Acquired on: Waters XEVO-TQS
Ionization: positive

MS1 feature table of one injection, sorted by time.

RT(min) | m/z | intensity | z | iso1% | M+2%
7.36 | 482.007 | 6.8e7 | - | - | -
7.36 | 481.943 | 6.3e7 | - | - | -
7.36 | 482.647 | 5.9e7 | - | - | -
7.36 | 482.711 | 4.9e7 | - | - | -
7.39 | 421.440 | 7.2e7 | - | - | -
7.39 | 421.504 | 7.2e7 | - | - | -
7.39 | 421.376 | 6.6e7 | - | - | -
7.39 | 421.568 | 6.6e7 | - | - | -
7.39 | 421.632 | 6.4e7 | - | - | -
7.39 | 421.696 | 6.4e7 | - | - | -
7.39 | 421.760 | 5.8e7 | - | - | -
7.39 | 421.824 | 5.5e7 | - | - | -
7.39 | 422.208 | 4.0e7 | - | - | -
7.39 | 423.489 | 3.9e7 | - | - | -
7.39 | 760.817 | 3.9e7 | - | - | -
7.39 | 761.329 | 3.9e7 | - | - | -
7.39 | 761.137 | 3.6e7 | - | - | -
7.43 | 672.663 | 6.7e7 | - | - | -
7.43 | 716.708 | 5.5e7 | - | - | -
7.43 | 421.888 | 5.1e7 | - | - | -
7.43 | 716.772 | 4.9e7 | - | - | -
7.43 | 423.617 | 4.9e7 | - | - | -
7.43 | 672.855 | 4.6e7 | - | - | -
7.43 | 716.836 | 4.3e7 | - | - | -
7.43 | 423.553 | 4.2e7 | - | - | -
7.43 | 717.156 | 3.8e7 | - | - | -
7.46 | 628.617 | 7.7e7 | - | - | -
7.46 | 628.681 | 7.3e7 | - | - | -
7.46 | 628.041 | 7.1e7 | - | - | -
7.46 | 672.727 | 6.0e7 | - | - | -
7.46 | 628.745 | 6.0e7 | - | - | -
7.46 | 628.809 | 5.9e7 | - | - | -
7.46 | 627.977 | 5.7e7 | - | - | -
7.46 | 672.791 | 5.1e7 | - | - | -
7.46 | 627.913 | 4.3e7 | - | - | -
7.46 | 672.919 | 4.0e7 | - | - | -
7.49 | 584.699 | 7.0e7 | - | - | -
7.49 | 584.763 | 6.0e7 | - | - | -
7.49 | 422.016 | 4.8e7 | - | - | -
7.53 | 540.716 | 7.3e7 | - | - | -
7.53 | 583.995 | 7.1e7 | - | - | -
7.53 | 540.780 | 6.5e7 | - | - | -
7.53 | 583.931 | 5.4e7 | - | - | -
7.53 | 540.844 | 5.2e7 | - | - | -
7.53 | 423.745 | 5.2e7 | - | - | -
7.53 | 584.827 | 5.1e7 | - | - | -
7.53 | 421.952 | 4.9e7 | - | - | -
7.53 | 422.080 | 4.8e7 | - | - | -
7.53 | 422.144 | 4.1e7 | - | - | -
7.56 | 539.884 | 6.3e7 | - | - | -
7.56 | 495.900 | 6.2e7 | - | - | -
7.56 | 496.733 | 5.9e7 | - | - | -
7.56 | 423.425 | 3.7e7 | - | - | -
7.60 | 496.669 | 7.2e7 | - | - | -
7.60 | 730.408 | 5.8e7 | - | - | -
7.60 | 730.600 | 5.6e7 | - | - | -
7.60 | 730.216 | 5.6e7 | - | - | -
7.60 | 730.280 | 5.6e7 | - | - | -
7.60 | 730.344 | 5.4e7 | - | - | -
7.60 | 730.152 | 4.5e7 | - | - | -
7.63 | 686.427 | 7.3e7 | - | - | -
7.63 | 686.491 | 7.3e7 | - | - | -
7.63 | 686.235 | 7.1e7 | - | - | -
7.63 | 686.619 | 6.9e7 | - | - | -
7.63 | 686.363 | 6.7e7 | - | - | -
7.63 | 686.555 | 6.5e7 | - | - | -
7.63 | 686.171 | 6.3e7 | - | - | -
7.63 | 686.299 | 6.3e7 | - | - | -
7.63 | 452.428 | 6.1e7 | - | - | -
7.63 | 452.364 | 6.0e7 | - | - | -
7.63 | 452.108 | 5.8e7 | - | - | -
7.63 | 452.172 | 5.7e7 | - | - | -
7.63 | 686.107 | 5.5e7 | - | - | -
7.63 | 686.683 | 5.0e7 | - | - | -
7.66 | 642.574 | 7.6e7 | - | - | -
7.66 | 642.318 | 7.5e7 | - | - | -
7.66 | 642.638 | 7.4e7 | - | - | -
7.66 | 642.446 | 7.4e7 | - | - | -
7.66 | 642.254 | 7.2e7 | - | - | -
7.66 | 642.126 | 7.0e7 | - | - | -
7.66 | 642.702 | 6.7e7 | - | - | -
7.66 | 642.062 | 6.0e7 | - | - | -
7.66 | 642.766 | 5.0e7 | - | - | -
7.70 | 598.656 | 6.8e7 | - | - | -
7.70 | 598.016 | 6.6e7 | - | - | -
7.70 | 598.080 | 6.4e7 | - | - | -
7.70 | 598.720 | 5.7e7 | - | - | -
7.70 | 423.681 | 5.0e7 | - | - | -
7.70 | 598.784 | 4.9e7 | - | - | -
7.70 | 391.348 | 4.8e7 | - | - | -
7.70 | 597.952 | 4.8e7 | - | - | -
7.70 | 391.412 | 4.4e7 | - | - | -
7.70 | 391.091 | 4.3e7 | - | - | -
7.70 | 832.326 | 3.7e7 | - | - | -
7.70 | 832.646 | 3.0e7 | - | - | -
7.73 | 554.545 | 6.9e7 | - | - | -
7.73 | 554.737 | 4.6e7 | - | - | -
7.73 | 788.601 | 4.3e7 | - | - | -
7.73 | 788.089 | 4.1e7 | - | - | -
7.73 | 788.665 | 4.1e7 | - | - | -
